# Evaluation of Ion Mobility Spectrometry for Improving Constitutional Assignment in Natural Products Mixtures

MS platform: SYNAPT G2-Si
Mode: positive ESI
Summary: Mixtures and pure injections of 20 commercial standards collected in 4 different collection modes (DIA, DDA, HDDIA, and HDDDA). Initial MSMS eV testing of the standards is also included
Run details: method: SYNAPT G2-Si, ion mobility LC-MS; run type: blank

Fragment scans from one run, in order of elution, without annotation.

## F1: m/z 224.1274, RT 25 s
m/z|rel. int. %
90.9761|100
158.9637|79

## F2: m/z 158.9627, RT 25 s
m/z|rel. int. %
90.9761|100
158.9637|79

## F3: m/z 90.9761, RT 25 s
m/z|rel. int. %
90.9761|100

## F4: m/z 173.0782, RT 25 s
m/z|rel. int. %
90.9761|100
158.9637|79

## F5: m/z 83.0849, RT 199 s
m/z|rel. int. %
55.0528|10
71.0593|10
72.9967|4
83.0850|100

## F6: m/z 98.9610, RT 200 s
m/z|rel. int. %
55.0528|4
71.0593|4
83.0850|35
88.0211|100

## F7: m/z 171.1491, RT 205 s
m/z|rel. int. %
71.0594|10
72.0436|7
88.0210|100
119.9935|13

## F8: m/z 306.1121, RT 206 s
m/z|rel. int. %
71.0594|10
72.0436|7
88.0210|100
119.9935|13
265.9501|6
297.9224|41
299.9179|23
301.9148|6
306.1118|8

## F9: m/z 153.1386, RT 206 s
m/z|rel. int. %
71.0594|10
72.0436|7
88.0210|100
119.9935|13

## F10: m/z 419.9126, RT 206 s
m/z|rel. int. %
71.0594|10
72.0436|7
88.0210|100
119.9935|13
265.9501|6
297.9224|41
299.9179|23
301.9148|6
306.1118|8
313.9174|7
364.0473|6
417.9169|7

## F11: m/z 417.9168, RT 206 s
m/z|rel. int. %
71.0594|10
72.0436|7
88.0210|100
119.9935|13
265.9501|6
297.9224|41
299.9179|23
301.9148|6
306.1118|8
313.9174|7
364.0473|6
417.9169|7

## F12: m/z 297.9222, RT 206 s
m/z|rel. int. %
71.0594|10
72.0436|7
88.0210|100
119.9935|13
265.9501|6
297.9224|41

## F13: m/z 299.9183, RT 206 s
m/z|rel. int. %
71.0594|10
72.0436|7
88.0210|100
119.9935|13
265.9501|6
297.9224|41
299.9179|23

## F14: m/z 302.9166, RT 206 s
m/z|rel. int. %
71.0594|10
72.0436|7
88.0210|100
119.9935|13
265.9501|6
297.9224|41
299.9179|23

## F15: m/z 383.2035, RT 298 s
m/z|rel. int. %
88.0210|15
129.0185|10
149.0233|8
185.0806|7
201.0456|9
279.0928|8
279.1585|5
301.1401|9
383.2034|100

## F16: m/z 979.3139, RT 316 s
m/z|rel. int. %
111.0072|3
129.0183|16
139.0026|8
157.0132|5
185.0807|11
259.1534|3
361.1497|2
365.1926|5
389.1808|5
409.2402|3
410.1862|2
425.2140|100
425.2764|3
827.4404|6

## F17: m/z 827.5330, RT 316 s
m/z|rel. int. %
111.0072|3
129.0183|16
139.0026|8
157.0132|5
185.0807|11
259.1534|3
361.1497|2
365.1926|5
389.1808|5
409.2402|3
410.1862|2
425.2140|100
425.2764|3

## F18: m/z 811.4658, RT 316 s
m/z|rel. int. %
111.0072|3
129.0183|16
139.0026|8
157.0132|5
185.0807|11
259.1534|3
361.1497|2
365.1926|5
389.1808|5
409.2402|3
410.1862|2
425.2140|100
425.2764|3

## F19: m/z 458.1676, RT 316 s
m/z|rel. int. %
111.0072|3
129.0183|16
139.0026|8
157.0132|5
185.0807|11
259.1534|3
361.1497|2
365.1926|5
389.1808|5
409.2402|3
410.1862|2
425.2140|100
425.2764|3

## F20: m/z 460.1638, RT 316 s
m/z|rel. int. %
111.0072|3
129.0183|16
139.0026|8
157.0132|5
185.0807|11
259.1534|3
361.1497|2
365.1926|5
389.1808|5
409.2402|3
410.1862|2
425.2140|100
425.2764|3

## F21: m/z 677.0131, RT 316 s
m/z|rel. int. %
111.0072|3
129.0183|16
139.0026|8
157.0132|5
185.0807|11
259.1534|3
361.1497|2
365.1926|5
389.1808|5
409.2402|3
410.1862|2
425.2140|100
425.2764|3

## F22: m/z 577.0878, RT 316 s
m/z|rel. int. %
111.0072|3
129.0183|16
139.0026|8
157.0132|5
185.0807|11
259.1534|3
361.1497|2
365.1926|5
389.1808|5
409.2402|3
410.1862|2
425.2140|100
425.2764|3

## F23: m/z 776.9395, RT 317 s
m/z|rel. int. %
111.0072|3
129.0183|16
139.0026|8
157.0132|5
185.0807|11
259.1534|3
361.1497|2
365.1926|5
389.1808|5
409.2402|3
410.1862|2
425.2140|100
425.2764|3

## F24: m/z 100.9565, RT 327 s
m/z|rel. int. %
98.9610|100
100.9567|31

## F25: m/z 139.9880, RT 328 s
m/z|rel. int. %
98.9610|100
100.9567|31
111.0074|36

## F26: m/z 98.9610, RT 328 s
m/z|rel. int. %
98.9610|100

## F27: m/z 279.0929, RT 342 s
m/z|rel. int. %
118.0859|100

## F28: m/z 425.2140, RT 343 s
m/z|rel. int. %
118.0859|15
219.1733|19
281.0504|14
355.0693|100
425.2138|52

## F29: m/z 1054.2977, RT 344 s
m/z|rel. int. %
219.1733|6
281.0504|4
355.0693|30
359.2405|4
425.2138|16
429.0878|8
503.1075|6
1054.2979|100

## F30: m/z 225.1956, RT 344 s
m/z|rel. int. %
88.0210|100
219.1733|24

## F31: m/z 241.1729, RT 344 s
m/z|rel. int. %
88.0210|100
219.1733|24

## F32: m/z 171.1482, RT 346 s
m/z|rel. int. %
71.0846|18
88.0210|100
100.1120|15
158.1539|18

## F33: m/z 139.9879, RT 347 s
m/z|rel. int. %
71.0846|83
100.1120|66
118.0860|100

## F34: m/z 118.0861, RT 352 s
m/z|rel. int. %
97.1008|100

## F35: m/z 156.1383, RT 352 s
m/z|rel. int. %
97.1008|64
156.1383|100

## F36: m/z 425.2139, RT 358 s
m/z|rel. int. %
115.9641|16
187.1256|29
201.0459|83
225.1954|45
279.0926|100
356.0694|43
425.2136|20

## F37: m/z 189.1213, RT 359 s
m/z|rel. int. %
115.9641|56
187.1256|100

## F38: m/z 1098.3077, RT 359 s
m/z|rel. int. %
115.9641|4
187.1256|8
201.0459|23
225.1954|12
279.0926|28
356.0694|12
425.2136|6
430.0883|6
504.1080|7
1039.2699|4
1054.2977|100
1057.2964|63

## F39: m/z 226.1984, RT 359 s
m/z|rel. int. %
115.9641|19
187.1256|35
201.0459|100

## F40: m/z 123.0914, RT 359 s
m/z|rel. int. %
115.9641|100

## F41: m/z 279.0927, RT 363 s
m/z|rel. int. %
219.1735|21
221.0835|78
279.0929|100

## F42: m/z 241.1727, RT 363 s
m/z|rel. int. %
219.1735|27
221.0835|100

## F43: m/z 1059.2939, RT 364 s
m/z|rel. int. %
221.0835|6
279.0929|7
281.0505|5
355.0694|22
429.0880|15
503.1075|10
1038.2719|4
1054.2977|100
1059.2920|7

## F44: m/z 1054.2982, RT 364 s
m/z|rel. int. %
187.1258|2
219.1735|2
221.0835|6
279.0929|7
281.0505|5
295.1022|2
355.0694|22
425.2139|1
429.0880|15
503.1075|10
1037.2721|2
1038.2719|4
1054.2977|100

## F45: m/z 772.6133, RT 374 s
m/z|rel. int. %
100.1120|5
187.1255|4
221.0837|24
281.0504|30
295.1027|8
339.3437|5
355.0696|100
362.1873|6
369.1213|7
371.1047|8
425.2141|5
429.0884|70
503.1077|88
577.1263|8
663.4537|5
772.6134|5

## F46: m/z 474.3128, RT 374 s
m/z|rel. int. %
100.1120|5
187.1255|4
221.0837|24
281.0504|30
295.1027|8
339.3437|5
355.0696|100
362.1873|6
369.1213|7
371.1047|8
425.2141|5
429.0884|70

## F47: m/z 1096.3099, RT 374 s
m/z|rel. int. %
221.0837|8
281.0504|10
295.1027|3
355.0696|31
369.1213|2
371.1047|3
415.0359|2
429.0884|22
503.1077|28
577.1263|3
1037.2712|9
1054.2981|100
1059.2913|9

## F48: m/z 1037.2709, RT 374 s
m/z|rel. int. %
98.9609|6
100.1120|5
187.1255|4
221.0837|24
281.0504|30
295.1027|8
339.3437|5
355.0696|100
362.1873|6
369.1213|7
371.1047|8
415.0359|7
425.2141|5
429.0884|70
503.1077|88
577.1263|8
663.4537|5
728.5866|6
772.6134|5
1037.2712|30

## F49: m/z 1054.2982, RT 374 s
m/z|rel. int. %
98.9609|2
100.1120|2
187.1255|1
221.0837|8
281.0504|10
295.1027|3
339.3437|2
355.0696|31
362.1873|2
369.1213|2
371.1047|3
415.0359|2
425.2141|1
429.0884|22
503.1077|28
506.1058|2
577.1263|3
663.4537|2
728.5866|2
772.6134|2
1037.2712|9
1054.2981|100

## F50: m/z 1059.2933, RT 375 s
m/z|rel. int. %
221.0837|8
281.0504|10
295.1027|3
355.0696|31
369.1213|2
371.1047|3
415.0359|2
429.0884|22
503.1077|28
577.1263|3
1037.2712|9
1054.2981|100
1059.2913|9

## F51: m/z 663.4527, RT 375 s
m/z|rel. int. %
98.9609|6
100.1120|5
187.1255|4
221.0837|24
281.0504|30
295.1027|8
339.3437|5
355.0696|100
362.1873|6
369.1213|7
371.1047|8
415.0359|7
425.2141|5
429.0884|70
503.1077|88
506.1058|6
577.1263|8
663.4537|5

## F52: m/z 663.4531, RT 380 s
m/z|rel. int. %
69.0689|3
83.0849|8
88.0212|3
95.0850|3
97.1008|2
147.0655|3
171.1478|2
201.0459|7
220.1112|2
221.0838|19
225.1954|4
279.0926|10
281.0504|32
295.1026|7
338.3409|6
341.0169|3
355.0695|100
369.1214|2
371.1046|4
429.0883|49
503.1077|34
577.1262|3

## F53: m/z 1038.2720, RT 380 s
m/z|rel. int. %
69.0689|3
83.0849|8
88.0212|3
95.0850|3
97.1008|2
147.0655|3
171.1478|2
201.0459|7
220.1112|2
221.0838|19
225.1954|4
279.0926|10
281.0504|32
295.1026|7
338.3409|6
341.0169|3
355.0695|100
369.1214|2
371.1046|4
429.0883|49
503.1077|34
577.1262|3

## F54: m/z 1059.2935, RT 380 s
m/z|rel. int. %
221.0838|5
279.0926|3
281.0504|8
355.0695|25
429.0883|12
503.1077|8
1037.2712|6
1054.2979|100
1059.2917|4

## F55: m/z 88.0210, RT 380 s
m/z|rel. int. %
69.0689|37
72.0435|19
81.0692|28
83.0849|100
88.0212|39

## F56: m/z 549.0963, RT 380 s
m/z|rel. int. %
69.0689|3
83.0849|8
88.0212|3
95.0850|3
97.1008|2
147.0655|3
171.1478|2
201.0459|7
220.1112|2
221.0838|19
225.1954|4
279.0926|10
281.0504|32
295.1026|7
338.3409|6
341.0169|3
355.0695|100
369.1214|2
371.1046|4
415.0358|2
429.0883|49
503.1077|34

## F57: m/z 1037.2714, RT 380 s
m/z|rel. int. %
69.0689|3
83.0849|8
88.0212|3
95.0850|3
97.1008|2
147.0655|3
171.1478|2
201.0459|7
220.1112|2
221.0838|19
225.1954|4
279.0926|10
281.0504|32
295.1026|7
338.3409|6
341.0169|3
355.0695|100
371.1046|4
429.0883|49
503.1077|34
577.1262|3
1037.2712|26

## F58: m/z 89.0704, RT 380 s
m/z|rel. int. %
69.0689|37
72.0435|19
81.0692|28
83.0849|100
89.0715|13

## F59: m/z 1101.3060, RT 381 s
m/z|rel. int. %
221.0838|5
279.0926|3
281.0504|8
355.0695|25
429.0883|12
503.1077|8
1037.2712|6
1054.2979|100
1059.2917|4

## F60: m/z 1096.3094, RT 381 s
m/z|rel. int. %
221.0838|5
279.0926|3
281.0504|8
355.0695|25
429.0883|12
503.1077|8
1037.2712|6
1054.2979|100
1059.2917|4
